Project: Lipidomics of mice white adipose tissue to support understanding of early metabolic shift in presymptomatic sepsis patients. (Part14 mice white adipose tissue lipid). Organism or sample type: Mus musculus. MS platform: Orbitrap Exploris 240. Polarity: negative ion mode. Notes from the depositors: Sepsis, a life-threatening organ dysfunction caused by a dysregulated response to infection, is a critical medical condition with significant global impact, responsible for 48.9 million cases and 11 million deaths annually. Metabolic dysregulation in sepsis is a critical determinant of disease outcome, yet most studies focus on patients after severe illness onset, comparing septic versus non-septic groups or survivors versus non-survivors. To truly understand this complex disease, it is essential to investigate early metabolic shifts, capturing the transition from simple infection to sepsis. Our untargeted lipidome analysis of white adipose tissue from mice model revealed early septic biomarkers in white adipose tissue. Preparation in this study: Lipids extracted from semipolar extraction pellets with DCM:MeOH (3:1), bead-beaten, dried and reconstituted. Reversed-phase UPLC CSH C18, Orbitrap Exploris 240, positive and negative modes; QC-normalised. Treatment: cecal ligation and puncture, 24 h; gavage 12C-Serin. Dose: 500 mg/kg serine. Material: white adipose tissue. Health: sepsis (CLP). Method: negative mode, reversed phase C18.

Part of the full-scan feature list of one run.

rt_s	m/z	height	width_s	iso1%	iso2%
507	929.132	2.3e5	9	80	99
507	963.123	1.4e5	9	86	91
508	992.072	3.9e5	9	84	90
508	982.043	2.8e5	9	79	102
509	954.050	1.4e5	14	57	38
509	953.052	1.2e5	13	-	-
509	817.157	1.6e5	11	-	-
511	748.309	5.4e5	9	47	102
511	758.338	2.2e5	9	42	78
511	818.158	1.3e5	9	83	35
511	752.305	2.2e5	8	35	16
512	952.051	1.3e5	14	-	-
513	870.481	1.2e5	11	55	-
514	808.510	2.0e5	11	-	-
515	953.122	2.2e5	9	88	88
515	1097.086	1.8e5	9	80	77
515	1116.011	1.7e5	7	96	-
515	1044.010	1.4e5	9	69	44
515	1043.013	1.3e5	7	-	-
516	1107.980	4.0e5	17	78	69
516	1105.982	2.8e5	17	94	-
516	1118.009	2.2e5	8	68	47
516	1052.040	1.2e5	9	92	83
518	772.528	4.4e5	13	54	16
527	1018.038	1.3e5	10	78	63
527	748.528	4.3e5	9	50	14
527	852.063	1.7e5	14	59	104
527	812.581	1.7e5	12	-	-
528	947.181	2.2e5	11	82	72
528	1026.070	2.1e5	11	87	93
528	968.083	1.8e5	10	80	107
532	795.529	2.1e5	9	52	18
535	709.551	2.1e5	9	45	12
535	764.523	3.3e5	11	-	-
537	816.575	3.5e5	11	51	-
537	352.853	1.8e5	3	-	-
538	765.526	1.7e5	11	38	-
539	672.497	3.1e5	10	44	11
539	257.819	1.9e5	74	-	-
539	1257.996	2.3e5	13	73	63
540	893.154	2.4e5	8	84	85
540	995.076	1.4e5	11	-	-
540	1255.998	1.2e5	13	120	-
541	1086.129	1.1e6	11	-	-
541	1088.127	6.8e5	11	-	-
541	1090.124	2.2e5	10	42	27
541	772.487	1.6e5	8	27	-
541	797.331	1.5e5	10	-	-
541	1268.026	1.8e5	11	83	53
541	803.105	1.5e5	7	64	65
542	1085.128	9.7e5	11	-	-
542	703.496	4.8e5	9	47	13
542	1266.029	1.3e5	11	-	-
543	1087.127	1.1e6	11	-	-
543	778.320	5.7e5	9	39	15
543	771.483	3.7e5	8	-	-
543	502.138	2.5e5	48	30	-
543	1013.087	1.7e5	9	98	88
543	1131.133	1.4e5	7	-	-
543	1133.132	1.3e5	8	78	-
543	784.353	7.4e5	8	46	73
543	790.500	5.4e5	9	53	13
543	1089.125	4.6e5	10	-	-
543	203.087	1.7e5	18	-	-
543	818.332	1.3e5	8	63	-
543	799.329	1.3e5	9	51	34
544	221.842	5.3e5	78	-	-
544	775.457	2.4e5	8	48	16
544	1267.028	1.6e5	10	-	-
545	219.845	8.0e5	132	-	-
545	852.470	3.3e5	9	48	18
545	261.892	3.2e5	76	-	-
545	920.457	2.2e5	9	-	-
545	492.109	1.8e5	42	-	-
545	858.486	1.6e5	10	62	-
546	854.591	1.8e5	10	49	-
546	494.106	1.4e5	42	-	-
547	970.203	5.1e5	9	-	-
547	945.182	5.1e5	9	70	-
547	255.822	2.2e5	76	-	-
548	1021.199	9.4e5	9	83	74
548	996.095	6.9e5	8	88	104
548	907.207	5.2e5	11	91	76
548	944.185	4.6e5	9	-	-
548	943.184	4.4e5	9	-	-
548	1026.159	4.0e5	14	92	75
548	977.171	4.0e5	7	87	75
548	1025.156	3.6e5	14	-	-
548	775.596	7.8e5	10	47	13
548	727.107	7.7e5	11	69	51
548	1029.158	1.7e5	12	-	-
549	971.204	4.1e5	10	90	51
550	946.578	1.5e5	11	51	-
551	209.834	2.3e5	75	-	-
551	263.889	1.9e5	77	-	-
551	201.802	1.2e5	26	-	-
552	752.523	1.4e5	9	49	-
553	953.122	3.7e5	9	86	79
553	421.226	1.3e5	13	-	-
554	219.892	1.8e5	72	-	-
554	205.840	6.6e5	73	-	-
554	231.917	2.1e5	74	-	-
555	748.528	1.1e6	15	44	12
555	207.837	6.4e5	74	-	-
556	846.547	2.6e5	11	43	-
557	221.889	1.8e5	74	-	-
557	908.517	1.4e5	11	48	-
559	215.868	5.7e5	78	-	-
559	217.866	4.1e5	74	-	-
559	229.921	3.4e5	78	-	-
559	352.853	2.2e5	3	-	-
559	231.931	1.3e5	23	-	-
559	776.322	1.3e5	11	-	-
559	227.894	1.3e5	28	-	-
560	836.580	2.4e5	11	50	19
567	698.293	1.2e5	9	40	88
568	305.936	1.4e5	15	-	-
570	341.049	2.7e5	137	-	-
572	1089.127	2.6e5	8	48	24
573	698.513	6.8e5	10	39	14
574	1085.128	5.5e5	9	101	96
574	994.183	3.1e5	10	67	-
574	203.087	3.0e5	11	-	-
574	935.213	2.6e5	9	-	-
575	960.079	1.1e6	10	70	-
575	990.165	1.0e6	9	85	77
575	997.096	9.1e5	13	-	-
575	977.102	2.8e5	10	-	-
575	1032.119	2.1e5	7	-	-
575	969.114	1.9e5	10	-	-
575	889.251	1.8e5	8	70	-
575	1020.092	1.6e5	8	84	-
575	801.612	1.6e5	10	-	-
575	967.203	1.4e5	9	-	-
576	940.549	2.3e5	12	54	-
576	1005.218	1.9e5	8	-	-
576	795.550	1.6e5	10	-	-
576	1064.493	1.6e5	5	42	-
576	975.264	1.4e5	8	74	44
576	988.163	1.2e5	9	53	-
576	202.079	9.8e5	12	15	-
576	933.216	3.8e5	9	72	-
576	996.188	2.8e5	8	61	29
576	936.213	2.0e5	8	51	-
576	1030.118	1.8e5	8	94	-
576	728.523	1.7e5	8	-	-
576	856.537	1.3e5	11	-	-
577	872.563	8.0e5	11	55	20
577	993.167	3.2e5	9	-	-
577	1002.520	2.8e5	12	57	-
577	1022.094	1.8e5	10	-	-
577	862.534	1.7e5	8	34	46
577	1004.218	1.6e5	10	-	-
577	203.074	1.4e5	9	-	-
577	1009.550	1.2e5	8	54	-
577	998.093	1.1e6	12	70	49
577	907.207	1.0e6	8	91	86
577	943.184	7.3e5	9	89	-
577	976.101	5.8e5	11	-	-
577	970.200	5.4e5	10	76	70
577	922.151	3.3e5	8	87	54
577	794.547	3.0e5	11	-	-
577	889.197	2.3e5	8	86	75
577	863.162	2.1e5	7	63	75
577	968.114	1.8e5	14	-	-
577	1070.508	1.3e5	10	-	-
578	996.096	1.0e6	13	-	-
578	945.182	8.4e5	9	61	44
578	977.171	5.2e5	11	85	64
578	934.533	4.6e5	11	52	-
578	921.150	3.5e5	9	-	-
578	986.135	2.0e5	10	-	-
578	821.566	1.7e5	10	46	-
578	1004.133	1.2e5	12	90	-
579	875.145	2.9e5	8	80	64
580	1070.114	2.2e5	8	89	-
580	981.223	1.7e5	7	85	73
580	801.126	1.6e5	9	78	-
580	992.071	1.3e5	9	54	-
582	1080.143	2.8e5	8	83	65
582	1095.219	1.5e5	10	94	98
582	984.038	1.3e5	10	61	-
587	572.481	6.5e5	10	40	35
587	728.305	1.7e5	9	37	-
588	724.309	5.0e5	9	42	94
588	599.500	4.9e5	9	38	-
588	681.427	1.8e5	9	44	-
589	661.369	3.8e5	9	45	72
589	650.497	3.8e5	9	44	-
589	671.398	3.2e5	9	43	38
589	734.338	2.1e5	9	43	73
589	653.479	1.4e5	9	36	-
589	1016.088	1.2e5	8	54	-
589	1085.128	4.2e5	10	-	-
589	838.596	2.6e5	10	54	16
589	1013.089	1.8e5	8	-	-
589	1257.997	1.3e5	10	-	-
590	743.139	1.8e5	14	-	-
590	724.528	1.5e5	14	46	-
591	960.548	1.5e5	12	-	-
